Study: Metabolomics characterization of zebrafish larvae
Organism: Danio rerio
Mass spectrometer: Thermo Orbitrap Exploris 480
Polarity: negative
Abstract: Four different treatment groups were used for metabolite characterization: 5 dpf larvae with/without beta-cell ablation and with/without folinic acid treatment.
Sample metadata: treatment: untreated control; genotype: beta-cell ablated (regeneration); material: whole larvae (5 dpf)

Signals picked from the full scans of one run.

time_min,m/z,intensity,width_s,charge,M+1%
1.90,227.997,5.6e5,5,-,-
1.90,281.143,5.1e5,6,-,-
1.90,483.152,3.3e5,6,1,32
1.90,436.252,2.6e5,4,-,-
1.90,841.528,2.2e5,3,1,56
1.90,172.991,2.2e5,6,-,-
1.90,469.136,1.9e5,5,-,-
1.90,203.002,1.5e5,7,-,-
1.90,293.107,1.4e5,6,-,-
1.90,404.284,1.2e5,5,-,-
1.90,179.038,1.0e5,19,-,-
1.90,399.148,1.0e5,6,-,-
1.90,339.128,7.1e4,4,-,-
1.91,390.268,6.4e5,5,1,22
1.91,236.096,4.8e5,5,-,-
1.91,247.072,3.9e5,6,-,-
1.91,410.239,3.8e5,5,1,37
1.91,180.879,3.4e5,6,-,-
1.91,378.174,2.7e5,5,-,-
1.91,499.310,2.7e5,4,-,-
1.91,416.284,2.6e5,4,-,-
1.91,512.331,1.9e5,6,-,-
1.91,277.182,1.5e5,3,-,-
1.91,235.062,1.2e5,6,-,-
1.91,155.906,9.9e4,4,-,-
1.91,357.138,8.8e4,5,-,-
1.91,497.294,8.5e4,6,-,-
1.92,380.190,4.3e5,6,-,-
1.92,511.274,4.1e5,6,1,38
1.92,374.237,3.9e5,4,-,-
1.92,513.289,3.7e5,10,1,34
1.92,384.221,3.2e5,5,1,20
1.92,394.169,3.1e5,5,-,-
1.92,158.901,2.9e5,6,-,-
1.92,266.024,2.2e5,7,-,-
1.92,524.305,2.1e5,4,-,-
1.92,227.057,2.1e5,5,-,-
1.92,249.153,1.8e5,6,-,-
1.92,406.206,1.8e5,6,-,-
1.92,252.573,1.6e5,5,2,46
1.92,211.054,1.5e5,6,-,-
1.92,394.206,1.5e5,4,-,-
1.92,321.220,1.3e5,4,-,-
1.92,432.221,1.1e5,6,-,-
1.92,241.054,1.0e5,4,-,-
1.94,213.964,4.3e5,5,-,-
1.94,146.908,1.6e5,15,-,-
1.94,396.185,1.3e5,14,-,-
1.94,240.064,1.2e5,8,-,-
1.94,147.019,1.1e5,3,-,-
1.94,257.139,9.7e4,5,-,-
1.94,321.174,9.7e4,9,-,-
1.94,414.195,7.6e4,5,-,-
1.95,253.112,4.4e5,6,-,-
1.95,352.158,4.1e5,7,-,-
1.95,140.986,3.1e5,20,-,-
1.95,666.086,1.2e5,151,-,-
1.95,112.052,1.1e5,5,-,-
1.95,251.096,8.1e4,4,-,-
1.96,450.232,3.6e5,6,1,24
1.96,434.294,2.8e5,6,-,-
1.96,383.209,2.0e5,6,-,-
1.96,220.049,1.8e5,6,-,-
1.96,369.174,1.7e5,7,-,-
1.96,323.187,1.7e5,6,-,-
1.96,366.138,1.5e5,6,-,-
1.96,384.185,1.2e5,8,-,-
1.96,793.530,9.9e4,4,-,-
1.96,351.221,9.7e4,4,-,-
1.96,420.116,8.7e4,3,-,-
1.96,194.906,7.9e4,3,-,-
1.96,235.170,7.4e4,4,-,-
1.96,341.270,6.4e4,4,-,-
1.97,79.030,5.6e5,12,-,-
1.97,269.131,4.5e5,5,1,18
1.97,349.061,3.9e5,7,1,28
1.97,428.247,2.9e5,7,1,22
1.97,390.232,2.6e5,12,-,-
1.97,392.153,1.6e5,6,-,-
1.97,418.263,1.5e5,8,-,-
1.97,285.207,1.3e5,5,-,-
1.97,372.222,1.3e5,6,-,-
1.97,402.232,1.3e5,8,-,-
1.97,432.279,1.3e5,7,-,-
1.97,795.544,1.1e5,10,-,-
1.97,368.190,1.1e5,5,-,-
1.97,183.139,1.0e5,5,-,-
1.97,227.038,9.2e4,6,-,-
1.97,146.035,7.5e4,6,-,-
1.98,454.227,6.5e5,6,1,19
1.98,326.143,5.6e5,6,-,-
1.98,340.122,4.9e5,6,1,18
1.98,404.247,3.2e5,8,-,-
1.98,255.124,3.1e5,6,-,-
1.98,316.159,2.9e5,9,-,-
1.98,213.041,2.6e5,6,-,-
1.98,350.175,2.3e5,8,2,49
1.98,490.297,1.6e5,6,-,-
1.98,458.222,1.5e5,5,-,-
1.98,452.248,1.5e5,6,-,-
1.98,178.100,1.2e5,5,-,-
1.98,285.244,1.1e5,10,-,-
1.98,276.583,8.6e4,6,-,-
1.98,639.372,6.3e4,3,-,-
1.99,769.529,2.4e5,10,1,60
1.99,337.740,1.6e5,3,-,-
1.99,426.232,1.5e5,8,-,-
1.99,247.810,1.5e5,10,-,-
1.99,378.101,1.4e5,6,-,-
1.99,339.145,1.2e5,7,-,-
1.99,110.000,7.9e4,9,-,-
1.99,83.025,6.4e4,13,-,-
1.99,77.015,6.2e4,7,-,-
2.01,424.216,5.6e5,7,1,24
2.01,314.142,1.6e5,7,-,-
2.01,406.100,8.3e4,6,-,-
2.02,380.714,5.6e5,6,-,-
2.02,257.176,4.8e5,5,1,14
2.02,249.032,3.3e5,6,-,-
2.02,406.263,3.0e5,6,1,29
2.02,360.127,1.2e5,4,-,-
2.02,422.201,9.4e4,8,-,-
2.02,346.112,9.3e4,4,-,-
2.02,371.190,8.9e4,8,-,-
2.03,314.107,5.2e5,6,1,17
2.03,316.739,5.0e5,13,-,-
2.03,227.830,2.9e5,8,-,-
2.03,398.201,2.8e5,6,-,-
2.03,277.145,2.2e5,6,-,-
2.03,311.150,1.4e5,15,-,-
2.03,185.118,1.3e5,10,-,-
2.03,392.084,1.3e5,5,-,-
2.03,375.562,1.2e5,4,-,-
2.03,410.164,1.2e5,7,-,-
2.03,796.547,8.0e4,5,-,-
2.03,448.274,7.3e4,8,-,-
2.03,161.022,7.0e4,13,-,-
2.03,245.804,6.3e4,6,-,-
2.04,316.122,5.9e5,8,1,16
2.04,255.087,5.2e5,7,1,15
2.04,288.128,5.1e5,6,1,17
2.04,376.216,4.7e5,10,1,24
2.04,243.197,4.3e5,6,1,19
2.04,392.248,3.6e5,6,1,33
2.04,426.196,3.0e5,6,1,31
2.04,376.065,2.6e5,6,-,-
2.04,213.022,2.4e5,6,-,-
2.04,188.986,1.8e5,8,-,-
2.04,427.032,1.4e5,7,-,-
2.04,500.105,1.2e5,5,-,-
2.04,297.137,1.1e5,10,-,-
2.04,590.388,1.1e5,4,-,-
2.04,214.010,1.0e5,6,-,-
2.04,283.155,7.4e4,8,-,-
2.04,318.001,6.3e4,6,-,-
2.04,249.808,6.1e4,8,-,-
2.05,376.566,5.8e5,6,-,-
2.05,206.033,4.1e5,5,-,-
2.05,325.166,3.8e5,6,1,23
2.05,374.201,3.0e5,9,1,22
2.05,230.013,3.0e5,6,-,-
2.05,312.091,2.3e5,6,-,-
2.05,247.028,1.0e5,6,-,-
2.05,197.009,6.7e4,6,-,-
2.06,126.031,2.4e5,6,-,-
2.06,651.200,1.3e5,3,-,-
2.06,412.180,9.3e4,8,-,-
2.07,349.939,3.0e5,6,1,20
2.07,416.175,2.4e5,6,-,-
2.07,498.007,1.5e5,4,-,-
2.07,466.227,1.0e5,10,-,-
2.07,374.897,7.9e4,3,-,-
2.07,211.098,6.1e4,6,-,-
2.07,266.009,6.0e4,5,-,-
2.09,272.096,5.4e5,6,1,20
2.09,302.107,5.3e5,6,1,17
2.09,372.185,5.2e5,8,1,25
2.09,273.186,4.9e5,4,1,17
2.09,442.227,3.8e5,8,1,28
2.09,362.201,3.1e5,11,1,20
2.09,314.939,2.9e5,6,-,-
2.09,362.090,2.6e5,6,-,-
2.09,468.242,2.2e5,9,-,-
2.09,271.101,2.0e5,5,-,-
2.09,501.035,1.6e5,4,-,-
2.09,298.112,1.4e5,10,-,-
2.09,346.911,1.1e5,6,-,-
2.09,361.588,1.1e5,5,-,-
2.09,232.547,1.0e5,4,-,-
2.09,378.068,1.0e5,8,-,-
2.09,284.096,1.0e5,9,-,-
2.09,797.559,9.6e4,9,-,-
2.09,277.145,8.5e4,5,-,-
2.09,255.033,8.4e4,6,-,-
2.09,450.153,8.2e4,4,-,-
2.10,474.217,5.0e5,8,1,21
2.10,370.169,4.5e5,8,1,24
2.10,343.086,4.3e5,5,-,-
2.10,229.181,2.7e5,10,-,-
2.10,288.055,1.5e5,4,-,-
